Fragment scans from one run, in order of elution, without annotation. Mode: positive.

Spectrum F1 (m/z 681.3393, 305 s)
| m/z | rel. int. |
|---|---|
| 153.0692 | 175 |
| 159.1125 | 149 |
| 175.0787 | 220 |
| 181.0872 | 171 |
| 184.0760 | 230 |
| 227.1351 | 144 |
| 250.1096 | 140 |
| 266.1405 | 149 |
| 295.2106 | 140 |
| 301.0803 | 144 |
| 307.1508 | 140 |
| 325.1727 | 144 |
| 343.2137 | 158 |
| 357.2110 | 225 |
| 369.1196 | 216 |
| 380.2520 | 144 |
| 384.4615 | 144 |
| 397.3243 | 175 |
| 416.2369 | 158 |
| 417.1882 | 203 |
| 449.2316 | 140 |
| 456.2614 | 158 |
| 461.2861 | 149 |
| 475.1940 | 144 |
| 479.2013 | 158 |
| 491.2089 | 166 |
| 493.2381 | 198 |
| 499.2346 | 162 |
| 514.3651 | 140 |
| 522.7956 | 153 |
| 566.3032 | 149 |
| 662.3268 | 162 |
| 667.3384 | 158 |
| 678.3798 | 261 |
| 678.4283 | 144 |
| 681.3475 | 999 |

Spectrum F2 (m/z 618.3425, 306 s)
| m/z | rel. int. |
|---|---|
| 95.0851 | 593 |
| 167.0696 | 395 |
| 172.0981 | 354 |
| 177.0579 | 416 |
| 213.1149 | 999 |
| 227.1283 | 479 |
| 243.1294 | 395 |
| 243.1604 | 375 |
| 245.1444 | 614 |
| 249.0871 | 312 |
| 256.1544 | 323 |
| 270.1680 | 323 |
| 287.1704 | 364 |
| 325.3702 | 437 |
| 335.1779 | 448 |
| 354.6899 | 323 |
| 383.0781 | 333 |
| 387.2468 | 323 |
| 397.2229 | 448 |
| 398.2577 | 343 |
| 413.2162 | 843 |
| 415.1447 | 364 |
| 415.2390 | 531 |
| 442.2480 | 323 |
| 459.2396 | 364 |
| 461.2647 | 343 |
| 461.2947 | 354 |
| 499.7643 | 395 |
| 501.2791 | 458 |
| 540.7603 | 448 |
| 583.3107 | 801 |
| 584.3360 | 531 |
| 599.3141 | 375 |
| 601.3782 | 489 |
| 603.3304 | 395 |
| 615.3546 | 812 |

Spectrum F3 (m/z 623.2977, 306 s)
| m/z | rel. int. |
|---|---|
| 95.0424 | 75 |
| 99.0502 | 67 |
| 107.0831 | 59 |
| 183.1135 | 65 |
| 209.0770 | 97 |
| 211.0953 | 99 |
| 227.0283 | 59 |
| 227.1272 | 88 |
| 228.0527 | 71 |
| 229.1396 | 59 |
| 269.1118 | 65 |
| 296.9342 | 63 |
| 309.1347 | 99 |
| 333.1684 | 61 |
| 335.2197 | 69 |
| 338.1623 | 65 |
| 339.2151 | 59 |
| 361.2838 | 69 |
| 393.2147 | 59 |
| 400.1239 | 59 |
| 427.1393 | 59 |
| 429.1667 | 86 |
| 435.1978 | 61 |
| 437.2138 | 180 |
| 447.2964 | 78 |
| 473.2117 | 61 |
| 487.2710 | 61 |
| 507.1685 | 65 |
| 507.2609 | 67 |
| 552.1564 | 65 |
| 585.2979 | 90 |
| 620.3693 | 82 |
| 621.2944 | 176 |
| 621.3273 | 73 |
| 621.3739 | 139 |
| 623.3030 | 999 |

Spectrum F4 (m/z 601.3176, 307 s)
| m/z | rel. int. |
|---|---|
| 95.0854 | 122 |
| 167.0697 | 108 |
| 167.1057 | 119 |
| 169.0861 | 146 |
| 181.1167 | 108 |
| 183.1027 | 184 |
| 189.1108 | 163 |
| 211.0947 | 119 |
| 219.1345 | 119 |
| 227.1266 | 437 |
| 228.1294 | 102 |
| 229.1246 | 105 |
| 253.1232 | 111 |
| 260.1288 | 99 |
| 341.2047 | 125 |
| 357.1997 | 105 |
| 359.2690 | 99 |
| 383.2069 | 151 |
| 397.2152 | 210 |
| 398.2198 | 102 |
| 410.2229 | 108 |
| 411.2140 | 105 |
| 411.2390 | 157 |
| 413.2181 | 282 |
| 414.2272 | 151 |
| 415.2314 | 175 |
| 416.2396 | 108 |
| 483.2246 | 105 |
| 565.3027 | 207 |
| 583.3060 | 189 |
| 584.3127 | 329 |
| 586.3118 | 105 |
| 587.3231 | 99 |
| 593.5558 | 102 |
| 598.3297 | 999 |
| 599.3343 | 344 |

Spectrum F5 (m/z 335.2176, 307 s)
| m/z | rel. int. |
|---|---|
| 139.0396 | 168 |
| 153.1259 | 161 |
| 167.1057 | 124 |
| 169.0990 | 143 |
| 205.0671 | 236 |
| 207.1398 | 230 |
| 209.0502 | 149 |
| 211.0707 | 211 |
| 213.1211 | 223 |
| 217.0376 | 174 |
| 221.0697 | 130 |
| 234.1467 | 143 |
| 235.0740 | 161 |
| 241.0719 | 118 |
| 245.1395 | 143 |
| 246.1039 | 136 |
| 247.0828 | 180 |
| 248.0510 | 118 |
| 259.0796 | 186 |
| 260.1931 | 118 |
| 263.0791 | 230 |
| 264.1949 | 205 |
| 278.0612 | 118 |
| 279.2613 | 149 |
| 296.1318 | 130 |
| 299.0898 | 118 |
| 301.2151 | 174 |
| 303.1364 | 124 |
| 304.1566 | 168 |
| 317.1819 | 180 |
| 327.1653 | 161 |
| 327.2697 | 155 |
| 329.1530 | 161 |
| 333.1466 | 118 |
| 333.2079 | 341 |
| 335.2206 | 999 |

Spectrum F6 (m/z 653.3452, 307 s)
| m/z | rel. int. |
|---|---|
| 142.0925 | 442 |
| 159.1125 | 430 |
| 181.1221 | 442 |
| 189.1172 | 405 |
| 227.1264 | 594 |
| 237.1426 | 430 |
| 238.0666 | 430 |
| 267.1251 | 518 |
| 283.1198 | 417 |
| 284.0976 | 493 |
| 285.1021 | 405 |
| 291.1529 | 480 |
| 307.1543 | 430 |
| 309.1347 | 455 |
| 335.1870 | 544 |
| 362.1625 | 405 |
| 362.2004 | 405 |
| 377.1982 | 468 |
| 391.1835 | 442 |
| 393.1909 | 480 |
| 409.2236 | 480 |
| 424.2549 | 405 |
| 425.2194 | 417 |
| 493.2404 | 518 |
| 505.1837 | 405 |
| 538.2209 | 468 |
| 579.2813 | 670 |
| 603.3186 | 556 |
| 629.2174 | 405 |
| 637.3561 | 417 |
| 644.8086 | 493 |
| 650.4391 | 619 |
| 650.7947 | 480 |
| 651.3532 | 834 |
| 651.3619 | 468 |
| 651.3694 | 999 |

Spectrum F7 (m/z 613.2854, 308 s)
| m/z | rel. int. |
|---|---|
| 111.0723 | 262 |
| 153.0878 | 254 |
| 167.0364 | 344 |
| 173.0558 | 254 |
| 179.1017 | 254 |
| 189.1138 | 262 |
| 197.1991 | 311 |
| 205.0815 | 254 |
| 221.0462 | 286 |
| 227.0568 | 393 |
| 227.1266 | 295 |
| 231.0521 | 246 |
| 235.0895 | 286 |
| 245.0667 | 491 |
| 245.1379 | 278 |
| 253.1488 | 286 |
| 263.0807 | 655 |
| 264.0851 | 270 |
| 269.0761 | 246 |
| 273.0993 | 303 |
| 281.1750 | 246 |
| 293.1628 | 262 |
| 301.0935 | 295 |
| 305.1754 | 270 |
| 319.1039 | 254 |
| 339.1422 | 270 |
| 355.6811 | 418 |
| 391.2076 | 376 |
| 407.1741 | 368 |
| 411.3277 | 246 |
| 425.1885 | 999 |
| 453.1752 | 475 |
| 461.2995 | 262 |
| 471.1982 | 278 |
| 595.2897 | 254 |
| 611.3267 | 712 |

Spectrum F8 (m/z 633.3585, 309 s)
| m/z | rel. int. |
|---|---|
| 98.0598 | 280 |
| 125.0968 | 204 |
| 133.1032 | 255 |
| 169.1209 | 344 |
| 171.1043 | 210 |
| 200.1323 | 261 |
| 207.1372 | 299 |
| 215.1273 | 229 |
| 225.1212 | 331 |
| 227.1264 | 636 |
| 241.1557 | 305 |
| 249.1125 | 280 |
| 299.1486 | 216 |
| 307.1860 | 242 |
| 317.1326 | 210 |
| 325.2091 | 216 |
| 332.1808 | 242 |
| 335.1480 | 204 |
| 335.2278 | 331 |
| 363.1717 | 216 |
| 369.1889 | 204 |
| 387.2490 | 375 |
| 435.2407 | 337 |
| 445.3194 | 331 |
| 453.3230 | 210 |
| 463.2563 | 229 |
| 480.2502 | 420 |
| 498.2834 | 235 |
| 533.3215 | 210 |
| 555.2311 | 210 |
| 559.3211 | 223 |
| 581.3414 | 274 |
| 595.3349 | 337 |
| 631.2909 | 261 |
| 631.3544 | 401 |
| 633.3552 | 999 |

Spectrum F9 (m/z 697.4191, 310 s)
| m/z | rel. int. |
|---|---|
| 143.1082 | 97 |
| 154.0592 | 101 |
| 161.0934 | 97 |
| 181.0769 | 116 |
| 191.0728 | 104 |
| 191.1114 | 97 |
| 194.9935 | 94 |
| 231.1008 | 119 |
| 244.1246 | 104 |
| 269.1025 | 101 |
| 277.2156 | 104 |
| 288.1337 | 104 |
| 297.1511 | 101 |
| 298.1509 | 126 |
| 300.6940 | 122 |
| 309.1756 | 101 |
| 315.0511 | 104 |
| 337.1211 | 113 |
| 389.1153 | 104 |
| 389.2410 | 97 |
| 437.1294 | 97 |
| 437.1916 | 179 |
| 438.2002 | 132 |
| 453.2260 | 107 |
| 471.2550 | 101 |
| 485.2169 | 97 |
| 509.3222 | 226 |
| 526.2631 | 160 |
| 567.2479 | 97 |
| 636.2620 | 101 |
| 642.4102 | 97 |
| 695.2677 | 104 |
| 695.3356 | 163 |
| 695.3563 | 198 |
| 695.3967 | 116 |
| 697.4291 | 999 |

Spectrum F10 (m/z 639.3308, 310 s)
| m/z | rel. int. |
|---|---|
| 93.0764 | 192 |
| 125.0949 | 250 |
| 207.0772 | 211 |
| 226.1535 | 230 |
| 227.1354 | 199 |
| 235.0898 | 218 |
| 236.1750 | 186 |
| 239.1284 | 192 |
| 241.1040 | 218 |
| 263.1215 | 218 |
| 268.1331 | 282 |
| 305.1758 | 186 |
| 336.1784 | 192 |
| 341.1111 | 205 |
| 369.1702 | 199 |
| 379.1974 | 186 |
| 393.2708 | 199 |
| 395.2479 | 237 |
| 401.2260 | 218 |
| 403.1819 | 192 |
| 421.2490 | 346 |
| 423.2320 | 359 |
| 437.1981 | 256 |
| 451.2399 | 346 |
| 465.1833 | 250 |
| 469.2339 | 211 |
| 593.2950 | 250 |
| 594.3530 | 199 |
| 607.3523 | 237 |
| 613.3694 | 205 |
| 618.3561 | 199 |
| 636.2690 | 205 |
| 636.3248 | 211 |
| 637.3284 | 301 |
| 637.3666 | 230 |
| 639.3328 | 999 |

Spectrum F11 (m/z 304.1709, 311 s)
| m/z | rel. int. |
|---|---|
| 86.0645 | 171 |
| 101.0601 | 209 |
| 113.0596 | 999 |
| 114.0640 | 194 |
| 123.1232 | 194 |
| 125.0799 | 186 |
| 129.0916 | 142 |
| 135.0439 | 179 |
| 135.0809 | 75 |
| 143.1008 | 97 |
| 149.1087 | 209 |
| 156.0974 | 209 |
| 158.0968 | 239 |
| 165.0884 | 127 |
| 189.1285 | 149 |
| 205.1869 | 142 |
| 228.0691 | 268 |
| 235.1382 | 194 |
| 243.1171 | 149 |
| 245.2238 | 149 |
| 249.2223 | 171 |
| 260.1835 | 186 |
| 261.0612 | 179 |
| 263.0774 | 224 |
| 263.1084 | 261 |
| 267.2790 | 104 |
| 268.2109 | 253 |
| 281.1682 | 268 |
| 286.2466 | 186 |
| 287.0862 | 112 |
| 287.1233 | 194 |
| 287.1514 | 142 |
| 287.2009 | 231 |
| 288.1534 | 142 |
| 288.1974 | 194 |

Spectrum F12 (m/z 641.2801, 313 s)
| m/z | rel. int. |
|---|---|
| 128.0822 | 58 |
| 157.0835 | 74 |
| 171.1001 | 63 |
| 189.1175 | 91 |
| 207.1358 | 52 |
| 209.1639 | 54 |
| 227.0575 | 108 |
| 227.1265 | 483 |
| 228.1320 | 71 |
| 229.1288 | 55 |
| 245.0688 | 174 |
| 246.0706 | 72 |
| 263.0801 | 189 |
| 273.1023 | 52 |
| 283.0849 | 72 |
| 285.1006 | 57 |
| 301.0942 | 80 |
| 319.1029 | 68 |
| 324.1501 | 52 |
| 327.1364 | 66 |
| 331.6616 | 61 |
| 339.6921 | 65 |
| 340.1859 | 52 |
| 348.1531 | 60 |
| 397.1531 | 54 |
| 407.2500 | 63 |
| 415.1642 | 74 |
| 453.1814 | 398 |
| 454.1896 | 85 |
| 471.1922 | 318 |
| 472.1872 | 105 |
| 473.1942 | 63 |
| 598.2957 | 57 |
| 627.3376 | 63 |
| 639.3304 | 226 |
| 641.2846 | 999 |

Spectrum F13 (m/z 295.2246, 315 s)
| m/z | rel. int. |
|---|---|
| 81.0731 | 257 |
| 83.0485 | 391 |
| 91.0546 | 216 |
| 93.0666 | 230 |
| 95.0462 | 230 |
| 95.0831 | 371 |
| 99.0838 | 263 |
| 105.0730 | 182 |
| 121.0986 | 155 |
| 123.1187 | 182 |
| 125.0954 | 223 |
| 133.1045 | 169 |
| 135.1526 | 169 |
| 137.1836 | 162 |
| 138.0948 | 162 |
| 139.1147 | 216 |
| 149.1354 | 277 |
| 159.1149 | 162 |
| 165.1318 | 175 |
| 171.1009 | 182 |
| 175.1418 | 169 |
| 177.0551 | 175 |
| 187.1135 | 182 |
| 189.1097 | 162 |
| 191.1770 | 169 |
| 232.2114 | 203 |
| 233.0539 | 169 |
| 247.0869 | 196 |
| 259.2013 | 324 |
| 276.1515 | 223 |
| 277.2174 | 999 |
| 278.2204 | 344 |
| 279.1945 | 351 |
| 280.2170 | 175 |
| 283.1181 | 182 |
| 295.2219 | 655 |

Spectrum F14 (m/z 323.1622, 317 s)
| m/z | rel. int. |
|---|---|
| 85.0678 | 134 |
| 99.0441 | 177 |
| 105.0750 | 156 |
| 111.0049 | 134 |
| 133.0655 | 145 |
| 151.0740 | 317 |
| 159.0822 | 193 |
| 161.0677 | 247 |
| 166.1262 | 150 |
| 169.1015 | 140 |
| 170.0584 | 210 |
| 170.0818 | 204 |
| 172.0881 | 145 |
| 174.0629 | 156 |
| 176.0851 | 392 |
| 179.0827 | 161 |
| 183.1160 | 177 |
| 184.0875 | 156 |
| 185.0940 | 172 |
| 193.1369 | 183 |
| 203.1067 | 140 |
| 204.1127 | 145 |
| 218.0714 | 183 |
| 230.1363 | 210 |
| 243.0987 | 166 |
| 254.1062 | 140 |
| 269.1311 | 161 |
| 270.1187 | 156 |
| 280.1436 | 210 |
| 289.2020 | 172 |
| 301.0559 | 210 |
| 305.2131 | 150 |
| 307.2266 | 161 |
| 321.2043 | 333 |
| 321.2646 | 145 |
| 323.1664 | 999 |

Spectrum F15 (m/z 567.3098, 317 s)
| m/z | rel. int. |
|---|---|
| 147.1140 | 163 |
| 149.0964 | 168 |
| 151.1110 | 266 |
| 159.1124 | 206 |
| 169.0874 | 168 |
| 187.1370 | 163 |
| 212.1017 | 163 |
| 217.8186 | 163 |
| 222.1338 | 174 |
| 272.1321 | 212 |
| 273.1086 | 168 |
| 291.1560 | 174 |
| 294.2053 | 174 |
| 303.0911 | 163 |
| 303.1639 | 174 |
| 311.1388 | 206 |
| 322.1928 | 271 |
| 339.2185 | 163 |
| 353.2322 | 163 |
| 356.1163 | 206 |
| 363.2279 | 201 |
| 393.2459 | 179 |
| 407.2157 | 206 |
| 423.2191 | 190 |
| 425.2149 | 206 |
| 469.2368 | 233 |
| 475.2870 | 190 |
| 488.0358 | 223 |
| 519.2905 | 195 |
| 529.2032 | 185 |
| 547.3096 | 168 |
| 558.3220 | 228 |
| 564.3581 | 331 |
| 565.2370 | 168 |
| 565.3663 | 386 |
| 567.3134 | 999 |

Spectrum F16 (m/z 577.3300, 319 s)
| m/z | rel. int. |
|---|---|
| 99.0423 | 260 |
| 105.0690 | 307 |
| 134.9028 | 244 |
| 173.1159 | 283 |
| 177.1109 | 244 |
| 178.1275 | 268 |
| 181.1060 | 236 |
| 228.1279 | 354 |
| 239.1279 | 252 |
| 245.1427 | 401 |
| 295.1867 | 252 |
| 296.1421 | 291 |
| 305.1021 | 283 |
| 307.1893 | 322 |
| 321.1221 | 283 |
| 335.1926 | 307 |
| 335.2214 | 425 |
| 337.0985 | 393 |
| 337.2448 | 244 |
| 348.1754 | 268 |
| 359.2427 | 260 |
| 361.2020 | 283 |
| 385.2196 | 440 |
| 394.2342 | 268 |
| 399.2663 | 260 |
| 402.2202 | 252 |
| 415.2262 | 299 |
| 442.2188 | 315 |
| 501.3105 | 275 |
| 510.2724 | 338 |
| 521.3333 | 252 |
| 526.7968 | 307 |
| 561.3430 | 260 |
| 575.2849 | 283 |
| 575.3404 | 653 |
| 577.3347 | 999 |

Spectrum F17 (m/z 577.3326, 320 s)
| m/z | rel. int. |
|---|---|
| 99.0464 | 164 |
| 114.0897 | 145 |
| 143.1129 | 295 |
| 147.1207 | 168 |
| 170.0900 | 150 |
| 189.1134 | 173 |
| 228.1342 | 291 |
| 245.1496 | 141 |
| 259.1377 | 141 |
| 265.1458 | 145 |
| 272.2674 | 141 |
| 302.1599 | 145 |
| 327.1851 | 177 |
| 335.2159 | 213 |
| 336.2181 | 145 |
| 355.1144 | 154 |
| 383.1162 | 159 |
| 385.2397 | 141 |
| 387.1926 | 154 |
| 403.1777 | 145 |
| 409.2603 | 177 |
| 413.2203 | 159 |
| 430.2407 | 164 |
| 432.5114 | 141 |
| 435.2303 | 191 |
| 441.2986 | 150 |
| 446.3625 | 145 |
| 479.2995 | 154 |
| 517.2887 | 141 |
| 541.3310 | 191 |
| 559.3546 | 168 |
| 562.3350 | 182 |
| 574.3272 | 145 |
| 575.3084 | 468 |
| 575.3457 | 300 |
| 577.3313 | 999 |

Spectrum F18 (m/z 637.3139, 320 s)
| m/z | rel. int. |
|---|---|
| 97.0645 | 187 |
| 125.0645 | 258 |
| 125.0957 | 367 |
| 135.0811 | 206 |
| 161.1312 | 213 |
| 170.9950 | 187 |
| 171.1018 | 251 |
| 180.0786 | 251 |
| 205.1204 | 206 |
| 211.1375 | 187 |
| 229.1490 | 187 |
| 249.1441 | 200 |
| 260.1678 | 213 |
| 275.0644 | 245 |
| 312.1414 | 193 |
| 313.1626 | 193 |
| 319.1930 | 187 |
| 335.2200 | 206 |
| 348.2296 | 206 |
| 351.1812 | 316 |
| 351.2161 | 213 |
| 375.2160 | 245 |
| 393.2330 | 226 |
| 441.1898 | 193 |
| 463.2479 | 213 |
| 466.2631 | 187 |
| 473.2281 | 213 |
| 480.2417 | 187 |
| 491.2450 | 187 |
| 528.1970 | 193 |
| 577.3427 | 193 |
| 599.2858 | 187 |
| 617.8358 | 245 |
| 634.3505 | 206 |
| 635.3640 | 522 |
| 637.3225 | 999 |

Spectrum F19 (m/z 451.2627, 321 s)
| m/z | rel. int. |
|---|---|
| 83.0540 | 151 |
| 141.1256 | 127 |
| 169.1275 | 117 |
| 183.0973 | 132 |
| 183.1404 | 141 |
| 209.1539 | 141 |
| 211.0909 | 151 |
| 212.0642 | 117 |
| 213.1124 | 180 |
| 220.1380 | 117 |
| 224.0883 | 141 |
| 227.0613 | 151 |
| 228.1429 | 122 |
| 230.1536 | 127 |
| 232.1853 | 146 |
| 262.1853 | 127 |
| 263.1624 | 331 |
| 264.1755 | 239 |
| 267.1291 | 117 |
| 275.1300 | 136 |
| 309.1609 | 122 |
| 327.1220 | 127 |
| 333.1466 | 122 |
| 334.1324 | 146 |
| 339.6884 | 185 |
| 347.1839 | 127 |
| 351.3448 | 166 |
| 354.6711 | 117 |
| 371.2500 | 141 |
| 401.2241 | 132 |
| 417.1638 | 132 |
| 419.6650 | 122 |
| 449.2398 | 224 |
| 449.2800 | 292 |
| 449.3456 | 122 |
| 451.2658 | 999 |

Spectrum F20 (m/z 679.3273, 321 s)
| m/z | rel. int. |
|---|---|
| 127.0745 | 69 |
| 153.0894 | 82 |
| 164.1532 | 75 |
| 191.1055 | 111 |
| 207.0997 | 91 |
| 223.1345 | 71 |
| 241.1770 | 104 |
| 245.0460 | 78 |
| 287.0962 | 73 |
| 287.1333 | 73 |
| 306.1953 | 69 |
| 313.2608 | 73 |
| 323.1952 | 80 |
| 337.1042 | 151 |
| 337.2776 | 69 |
| 347.1579 | 73 |
| 365.1378 | 104 |
| 365.2030 | 75 |
| 377.2097 | 69 |
| 385.1921 | 75 |
| 385.2312 | 71 |
| 403.1651 | 80 |
| 415.2259 | 84 |
| 419.2463 | 69 |
| 421.2371 | 100 |
| 437.2155 | 127 |
| 445.2159 | 69 |
| 484.3608 | 71 |
| 491.2244 | 89 |
| 492.2269 | 115 |
| 520.2988 | 78 |
| 562.3057 | 73 |
| 676.4109 | 111 |
| 677.3527 | 124 |
| 677.3920 | 87 |
| 679.3300 | 999 |

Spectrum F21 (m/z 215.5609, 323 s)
| m/z | rel. int. |
|---|---|
| 105.0339 | 999 |
| 106.0341 | 268 |
| 106.8770 | 107 |
| 137.1019 | 277 |
| 149.0355 | 196 |
| 160.9931 | 268 |
| 179.0020 | 259 |
| 195.0337 | 357 |
| 197.0145 | 428 |
| 204.0556 | 232 |

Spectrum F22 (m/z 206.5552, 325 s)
| m/z | rel. int. |
|---|---|
| 104.8793 | 52 |
| 105.0336 | 999 |
| 106.0367 | 83 |
| 106.9534 | 38 |
| 107.0214 | 90 |
| 160.9934 | 177 |
| 163.0733 | 87 |
| 164.7995 | 21 |
| 179.0013 | 194 |
| 195.0511 | 243 |
| 196.9530 | 87 |
| 197.0127 | 361 |
| 197.0732 | 83 |
| 199.0322 | 55 |
| 204.0607 | 281 |

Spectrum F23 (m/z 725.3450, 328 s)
| m/z | rel. int. |
|---|---|
| 97.0997 | 224 |
| 121.0657 | 246 |
| 123.0414 | 328 |
| 131.0858 | 246 |
| 167.0387 | 224 |
| 184.0741 | 224 |
| 189.1109 | 276 |
| 190.0843 | 224 |
| 213.1124 | 216 |
| 229.1653 | 261 |
| 231.1335 | 231 |
| 257.1982 | 224 |
| 259.1264 | 239 |
| 287.1704 | 231 |
| 337.1007 | 500 |
| 355.2055 | 231 |
| 367.1708 | 306 |
| 379.2507 | 239 |
| 383.2091 | 239 |
| 396.2770 | 239 |
| 410.2226 | 268 |
| 411.2341 | 999 |
| 411.7028 | 239 |
| 412.2426 | 425 |
| 441.2350 | 231 |
| 453.2568 | 224 |
| 499.3235 | 261 |
| 585.3265 | 239 |
| 640.1191 | 298 |
| 677.4233 | 291 |
| 705.4055 | 306 |
| 722.4088 | 343 |
| 723.3243 | 239 |
| 723.3744 | 298 |
| 723.4355 | 298 |
| 723.5732 | 224 |

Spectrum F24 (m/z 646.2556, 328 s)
| m/z | rel. int. |
|---|---|
| 107.0852 | 226 |
| 143.1065 | 158 |
| 147.1237 | 158 |
| 149.0600 | 358 |
| 172.1006 | 168 |
| 173.0964 | 184 |
| 191.1054 | 174 |
| 209.0444 | 168 |
| 215.1201 | 168 |
| 223.1412 | 163 |
| 224.1001 | 179 |
| 225.0581 | 168 |
| 227.1296 | 221 |
| 228.1037 | 189 |
| 237.1211 | 174 |
| 245.1400 | 174 |
| 249.1530 | 168 |
| 253.1631 | 195 |
| 280.2004 | 200 |
| 307.2275 | 174 |
| 315.1260 | 168 |
| 331.1905 | 484 |
| 333.2008 | 163 |
| 337.1035 | 999 |
| 338.1053 | 184 |
| 339.2077 | 184 |
| 360.1868 | 179 |
| 361.2344 | 174 |
| 401.1641 | 168 |
| 453.3224 | 168 |
| 465.3022 | 184 |
| 482.2854 | 168 |
| 490.2735 | 195 |
| 530.2256 | 179 |
| 545.3035 | 179 |
| 613.3729 | 205 |

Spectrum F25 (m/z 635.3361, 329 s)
| m/z | rel. int. |
|---|---|
| 107.0893 | 62 |
| 151.1070 | 68 |
| 171.1079 | 89 |
| 175.1130 | 62 |
| 181.1194 | 64 |
| 194.2124 | 64 |
| 215.1378 | 70 |
| 235.1260 | 76 |
| 245.1365 | 114 |
| 249.1100 | 138 |
| 266.0757 | 66 |
| 291.1577 | 70 |
| 306.1327 | 68 |
| 319.2248 | 74 |
| 320.2155 | 120 |
| 321.2489 | 74 |
| 337.1044 | 615 |
| 339.2466 | 72 |
| 349.2338 | 126 |
| 355.2191 | 99 |
| 358.1339 | 74 |
| 360.6747 | 70 |
| 365.1476 | 64 |
| 392.1414 | 85 |
| 409.2214 | 103 |
| 425.2483 | 66 |
| 431.2155 | 101 |
| 447.2653 | 66 |
| 461.2564 | 78 |
| 464.3067 | 99 |
| 509.2338 | 64 |
| 615.2588 | 66 |
| 632.3747 | 76 |
| 633.3591 | 206 |
| 633.4459 | 64 |
| 635.3421 | 999 |

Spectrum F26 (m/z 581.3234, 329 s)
| m/z | rel. int. |
|---|---|
| 123.0452 | 112 |
| 125.0978 | 227 |
| 135.0786 | 119 |
| 157.0743 | 116 |
| 182.0641 | 164 |
| 195.1020 | 138 |
| 203.1325 | 123 |
| 211.0910 | 246 |
| 231.1064 | 127 |
| 266.1439 | 112 |
| 267.1575 | 186 |
| 277.1764 | 160 |
| 285.1291 | 145 |
| 294.1783 | 127 |
| 315.1530 | 119 |
| 337.0474 | 123 |
| 337.1074 | 388 |
| 339.2006 | 138 |
| 353.1914 | 116 |
| 365.1400 | 119 |
| 371.1524 | 123 |
| 374.1759 | 138 |
| 393.2169 | 157 |
| 394.2026 | 116 |
| 409.2202 | 171 |
| 421.2046 | 205 |
| 422.7428 | 119 |
| 485.0625 | 119 |
| 523.2413 | 119 |
| 563.3832 | 116 |
| 565.3018 | 127 |
| 572.3810 | 134 |
| 579.2097 | 123 |
| 579.2903 | 157 |
| 579.3403 | 198 |
| 581.3315 | 999 |

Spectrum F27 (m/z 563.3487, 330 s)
| m/z | rel. int. |
|---|---|
| 124.0819 | 248 |
| 132.9967 | 271 |
| 151.1511 | 240 |
| 181.0865 | 271 |
| 183.0650 | 240 |
| 193.1267 | 240 |
| 201.1251 | 248 |
| 227.0574 | 294 |
| 227.1303 | 333 |
| 249.1500 | 310 |
| 259.1277 | 256 |
| 261.1320 | 271 |
| 265.1085 | 310 |
| 266.1082 | 263 |
| 271.1674 | 248 |
| 273.0760 | 294 |
| 290.1751 | 248 |
| 298.1676 | 256 |
| 301.1046 | 256 |
| 323.1470 | 287 |
| 337.2156 | 248 |
| 355.2196 | 387 |
| 363.2162 | 356 |
| 377.2254 | 310 |
| 391.2315 | 256 |
| 394.7406 | 248 |
| 437.1994 | 287 |
| 449.2065 | 271 |
| 502.2786 | 310 |
| 508.3354 | 248 |
| 509.2922 | 256 |
| 524.3452 | 310 |
| 525.3262 | 263 |
| 560.3276 | 271 |
| 561.3363 | 759 |
| 563.3506 | 999 |

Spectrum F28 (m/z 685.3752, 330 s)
| m/z | rel. int. |
|---|---|
| 123.0437 | 671 |
| 135.1180 | 517 |
| 137.0928 | 517 |
| 175.1446 | 603 |
| 211.1440 | 551 |
| 217.0905 | 517 |
| 223.1295 | 517 |
| 245.1458 | 585 |
| 252.0377 | 534 |
| 257.0738 | 551 |
| 264.1302 | 775 |
| 271.1149 | 517 |
| 271.1674 | 706 |
| 280.0973 | 551 |
| 294.1612 | 517 |
| 319.1879 | 551 |
| 329.1314 | 534 |
| 340.2467 | 568 |
| 345.2202 | 517 |
| 357.1848 | 723 |
| 369.2067 | 603 |
| 377.2422 | 517 |
| 381.1420 | 637 |
| 383.2194 | 534 |
| 387.2117 | 534 |
| 401.2267 | 568 |
| 415.2545 | 706 |
| 464.3110 | 534 |
| 509.3507 | 654 |
| 540.2420 | 534 |
| 605.3553 | 723 |
| 637.3161 | 671 |
| 667.3719 | 671 |
| 674.3071 | 585 |
| 682.4400 | 620 |
| 683.3930 | 999 |

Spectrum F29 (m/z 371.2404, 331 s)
| m/z | rel. int. |
|---|---|
| 107.0853 | 149 |
| 125.0956 | 107 |
| 127.1173 | 98 |
| 128.0801 | 112 |
| 132.0958 | 139 |
| 143.1057 | 98 |
| 175.1131 | 116 |
| 189.1108 | 172 |
| 189.1341 | 149 |
| 195.1434 | 116 |
| 199.0632 | 116 |
| 209.1513 | 125 |
| 210.0739 | 107 |
| 217.0731 | 102 |
| 221.1914 | 139 |
| 245.0676 | 112 |
| 253.1932 | 112 |
| 263.1474 | 139 |
| 285.1125 | 107 |
| 286.1458 | 130 |
| 288.1266 | 214 |
| 291.1566 | 135 |
| 300.1173 | 163 |
| 326.1794 | 107 |
| 335.1382 | 107 |
| 347.2029 | 163 |
| 351.2668 | 121 |
| 352.1894 | 102 |
| 354.1654 | 112 |
| 354.2441 | 135 |
| 355.1555 | 107 |
| 355.2306 | 144 |
| 356.2184 | 102 |
| 363.2021 | 102 |
| 369.2004 | 116 |
| 371.2414 | 999 |

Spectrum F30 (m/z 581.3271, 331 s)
| m/z | rel. int. |
|---|---|
| 153.0941 | 161 |
| 181.1169 | 172 |
| 189.0821 | 172 |
| 189.1142 | 178 |
| 197.1264 | 172 |
| 209.0879 | 161 |
| 235.1293 | 166 |
| 238.1160 | 178 |
| 253.0919 | 205 |
| 262.0985 | 183 |
| 263.0805 | 266 |
| 263.1603 | 166 |
| 266.1474 | 183 |
| 281.1451 | 194 |
| 293.1672 | 172 |
| 295.9916 | 194 |
| 321.2420 | 172 |
| 329.1389 | 172 |
| 337.1042 | 261 |
| 367.1981 | 178 |
| 421.2622 | 278 |
| 423.2174 | 189 |
| 427.6915 | 161 |
| 430.2322 | 211 |
| 439.2281 | 161 |
| 455.2289 | 161 |
| 470.2823 | 172 |
| 520.3267 | 205 |
| 533.2986 | 183 |
| 563.3174 | 183 |
| 565.3375 | 211 |
| 578.3067 | 266 |
| 578.4626 | 166 |
| 579.3134 | 444 |
| 579.3510 | 616 |
| 581.3312 | 999 |

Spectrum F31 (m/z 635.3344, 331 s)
| m/z | rel. int. |
|---|---|
| 191.0947 | 125 |
| 209.1167 | 125 |
| 209.1528 | 129 |
| 227.0556 | 168 |
| 227.1260 | 211 |
| 242.1494 | 129 |
| 263.1700 | 133 |
| 279.1884 | 133 |
| 281.1517 | 125 |
| 289.1416 | 125 |
| 301.1740 | 121 |
| 309.0528 | 129 |
| 317.1823 | 121 |
| 319.2263 | 300 |
| 333.1644 | 133 |
| 337.1071 | 702 |
| 339.1238 | 129 |
| 347.3328 | 144 |
| 366.2484 | 140 |
| 367.1790 | 172 |
| 381.1190 | 125 |
| 387.1924 | 140 |
| 405.2235 | 156 |
| 410.2460 | 176 |
| 451.2055 | 125 |
| 459.2933 | 133 |
| 475.2315 | 160 |
| 491.3110 | 133 |
| 495.2741 | 148 |
| 564.3152 | 125 |
| 597.3810 | 176 |
| 617.3060 | 129 |
| 633.3026 | 164 |
| 633.3608 | 332 |
| 633.4351 | 129 |
| 635.3396 | 999 |

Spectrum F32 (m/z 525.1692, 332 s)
| m/z | rel. int. |
|---|---|
| 97.1000 | 32 |
| 106.0264 | 27 |
| 107.0810 | 31 |
| 109.1006 | 26 |
| 113.0601 | 31 |
| 122.0999 | 29 |
| 141.0947 | 27 |
| 149.0959 | 29 |
| 163.0758 | 34 |
| 175.1524 | 26 |
| 187.1153 | 28 |
| 197.1261 | 32 |
| 203.1408 | 27 |
| 207.1025 | 37 |
| 223.1352 | 27 |
| 235.1808 | 28 |
| 240.0618 | 33 |
| 245.1175 | 27 |
| 249.0869 | 27 |
| 261.0706 | 27 |
| 261.2219 | 28 |
| 278.2171 | 27 |
| 293.1474 | 34 |
| 321.2557 | 34 |
| 322.1273 | 27 |
| 349.2440 | 30 |
| 351.1468 | 27 |
| 357.2259 | 28 |
| 360.2715 | 67 |
| 365.1967 | 30 |
| 388.7097 | 30 |
| 394.2339 | 36 |
| 404.1691 | 28 |
| 507.3468 | 30 |
| 523.3303 | 35 |
| 525.1729 | 999 |

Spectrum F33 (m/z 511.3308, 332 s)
| m/z | rel. int. |
|---|---|
| 109.0622 | 599 |
| 121.0635 | 672 |
| 143.0697 | 563 |
| 143.1069 | 563 |
| 152.1294 | 490 |
| 155.0838 | 490 |
| 163.1087 | 581 |
| 181.0844 | 581 |
| 183.1530 | 508 |
| 189.1146 | 963 |
| 195.1403 | 545 |
| 223.0727 | 563 |
| 249.0603 | 490 |
| 273.1219 | 599 |
| 291.1663 | 490 |
| 303.1813 | 581 |
| 306.2543 | 490 |
| 331.0234 | 508 |
| 335.2215 | 617 |
| 336.1848 | 763 |
| 338.0532 | 581 |
| 349.2127 | 527 |
| 372.1751 | 599 |
| 382.7140 | 527 |
| 393.1923 | 508 |
| 425.2602 | 508 |
| 435.3023 | 563 |
| 462.7542 | 490 |
| 464.2676 | 490 |
| 475.2741 | 890 |
| 476.1906 | 527 |
| 479.2592 | 490 |
| 483.2523 | 581 |
| 498.4294 | 763 |
| 509.2948 | 999 |
| 509.3463 | 926 |

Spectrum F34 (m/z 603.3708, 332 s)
| m/z | rel. int. |
|---|---|
| 97.0643 | 454 |
| 113.1003 | 484 |
| 125.0882 | 530 |
| 153.1234 | 439 |
| 189.1128 | 848 |
| 189.1585 | 439 |
| 191.1054 | 969 |
| 223.1144 | 530 |
| 227.1237 | 999 |
| 238.1525 | 454 |
| 286.1183 | 545 |
| 317.1108 | 560 |
| 317.9199 | 439 |
| 339.1695 | 606 |
| 365.1624 | 590 |
| 384.2154 | 454 |
| 389.7195 | 590 |
| 407.0930 | 484 |
| 413.2558 | 530 |
| 415.2684 | 621 |
| 421.2574 | 439 |
| 429.2118 | 469 |
| 432.1544 | 500 |
| 440.2148 | 439 |
| 452.1528 | 439 |
| 452.2968 | 439 |
| 487.1476 | 530 |
| 513.3446 | 454 |
| 537.3201 | 681 |
| 557.2874 | 454 |
| 559.3578 | 439 |
| 569.3396 | 590 |
| 585.3727 | 545 |
| 586.3688 | 817 |
| 601.3248 | 696 |
| 601.3607 | 908 |

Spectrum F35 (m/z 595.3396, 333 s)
| m/z | rel. int. |
|---|---|
| 95.0909 | 199 |
| 121.1002 | 148 |
| 156.1097 | 204 |
| 167.1313 | 148 |
| 177.0286 | 166 |
| 189.1144 | 208 |
| 199.1528 | 153 |
| 207.1741 | 143 |
| 209.0904 | 166 |
| 221.1169 | 153 |
| 227.1392 | 143 |
| 245.0614 | 157 |
| 251.1341 | 153 |
| 257.1150 | 171 |
| 261.1105 | 194 |
| 268.1031 | 148 |
| 271.0655 | 148 |
| 275.1299 | 204 |
| 293.1271 | 153 |
| 306.1498 | 157 |
| 337.1568 | 162 |
| 337.2299 | 185 |
| 373.2709 | 148 |
| 381.2195 | 148 |
| 383.2034 | 190 |
| 407.2329 | 199 |
| 420.7507 | 166 |
| 431.2400 | 171 |
| 435.2285 | 153 |
| 451.0905 | 153 |
| 543.8069 | 171 |
| 558.3504 | 153 |
| 586.8016 | 171 |
| 592.3158 | 222 |
| 593.3217 | 324 |
| 595.3481 | 999 |

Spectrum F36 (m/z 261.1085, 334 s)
| m/z | rel. int. |
|---|---|
| 160.0659 | 236 |
| 181.1246 | 222 |
| 207.0165 | 194 |
| 210.2237 | 215 |
| 218.1979 | 180 |
| 225.1417 | 146 |
| 245.0957 | 83 |
| 248.2328 | 55 |
| 251.1751 | 42 |
| 261.1072 | 999 |

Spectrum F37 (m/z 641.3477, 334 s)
| m/z | rel. int. |
|---|---|
| 131.0867 | 232 |
| 179.1414 | 214 |
| 189.1097 | 276 |
| 209.1106 | 258 |
| 227.1287 | 905 |
| 239.1277 | 214 |
| 243.0237 | 245 |
| 245.1372 | 276 |
| 257.1278 | 232 |
| 281.1491 | 214 |
| 283.1570 | 251 |
| 298.1638 | 258 |
| 302.0761 | 214 |
| 310.1946 | 214 |
| 333.1646 | 226 |
| 337.1056 | 283 |
| 359.1876 | 251 |
| 360.2396 | 214 |
| 380.2130 | 232 |
| 397.2196 | 603 |
| 415.2325 | 785 |
| 416.2405 | 251 |
| 433.2605 | 232 |
| 437.2328 | 226 |
| 447.2867 | 327 |
| 453.2467 | 999 |
| 453.2977 | 251 |
| 454.2540 | 308 |
| 458.2498 | 239 |
| 467.2786 | 214 |
| 566.2650 | 214 |
| 619.5632 | 214 |
| 623.3446 | 792 |
| 624.3446 | 346 |
| 639.3406 | 647 |
| 641.3508 | 641 |

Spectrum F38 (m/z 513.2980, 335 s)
| m/z | rel. int. |
|---|---|
| 91.0527 | 54 |
| 99.0720 | 48 |
| 101.0641 | 53 |
| 105.0690 | 46 |
| 107.0848 | 50 |
| 125.0955 | 67 |
| 135.1133 | 60 |
| 150.1391 | 54 |
| 151.1167 | 59 |
| 155.1111 | 50 |
| 167.0671 | 48 |
| 217.0522 | 48 |
| 217.1872 | 48 |
| 227.1273 | 46 |
| 236.1316 | 51 |
| 253.1200 | 53 |
| 255.1868 | 51 |
| 263.2634 | 48 |
| 295.2208 | 65 |
| 329.0663 | 60 |
| 370.2300 | 45 |
| 376.1893 | 65 |
| 399.2360 | 59 |
| 417.2533 | 46 |
| 419.1755 | 53 |
| 420.2812 | 60 |
| 438.3034 | 63 |
| 438.3576 | 59 |
| 455.7681 | 50 |
| 467.2610 | 359 |
| 468.2646 | 84 |
| 495.1937 | 46 |
| 507.5063 | 88 |
| 511.2662 | 71 |
| 511.3332 | 101 |
| 513.3030 | 999 |

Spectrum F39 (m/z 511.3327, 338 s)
| m/z | rel. int. |
|---|---|
| 97.0841 | 688 |
| 125.1000 | 710 |
| 133.1024 | 822 |
| 143.1056 | 577 |
| 157.1018 | 666 |
| 159.0623 | 844 |
| 165.0706 | 644 |
| 167.1084 | 622 |
| 187.0977 | 710 |
| 206.0065 | 600 |
| 209.1109 | 755 |
| 211.1402 | 600 |
| 222.9897 | 999 |
| 236.1410 | 666 |
| 238.1129 | 755 |
| 241.1011 | 710 |
| 245.0680 | 777 |
| 259.0926 | 688 |
| 265.0989 | 666 |
| 269.2132 | 755 |
| 274.1797 | 710 |
| 280.1740 | 600 |
| 314.1675 | 888 |
| 321.1633 | 577 |
| 329.2074 | 644 |
| 340.1917 | 710 |
| 341.1842 | 666 |
| 353.6670 | 600 |
| 373.6985 | 622 |
| 385.2198 | 755 |
| 392.2046 | 577 |
| 439.3467 | 577 |
| 473.3577 | 777 |
| 477.4317 | 732 |
| 491.2975 | 688 |
| 509.2025 | 600 |

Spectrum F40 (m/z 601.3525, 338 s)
| m/z | rel. int. |
|---|---|
| 93.0686 | 593 |
| 95.0852 | 576 |
| 121.1009 | 559 |
| 155.0865 | 542 |
| 172.0721 | 660 |
| 179.1470 | 559 |
| 185.1295 | 542 |
| 187.1237 | 728 |
| 189.1450 | 677 |
| 221.1252 | 525 |
| 227.0915 | 660 |
| 227.1260 | 914 |
| 239.1034 | 525 |
| 259.2080 | 525 |
| 279.1317 | 660 |
| 281.1616 | 627 |
| 289.1754 | 542 |
| 291.1938 | 525 |
| 317.1821 | 542 |
| 319.1927 | 999 |
| 338.1122 | 508 |
| 351.2197 | 525 |
| 397.2236 | 627 |
| 398.1865 | 542 |
| 401.2193 | 897 |
| 413.2503 | 559 |
| 413.3033 | 660 |
| 415.2310 | 627 |
| 416.2355 | 728 |
| 458.2462 | 559 |
| 505.3407 | 559 |
| 539.2567 | 643 |
| 541.2054 | 542 |
| 581.4252 | 914 |
| 585.3320 | 677 |
| 599.3660 | 796 |

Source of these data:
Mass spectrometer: maXis
Study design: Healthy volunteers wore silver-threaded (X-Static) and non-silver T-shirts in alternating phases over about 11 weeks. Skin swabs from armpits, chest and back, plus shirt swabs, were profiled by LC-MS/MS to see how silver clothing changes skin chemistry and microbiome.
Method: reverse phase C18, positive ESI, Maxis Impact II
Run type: blank
Dataset: Lululemon clothes study
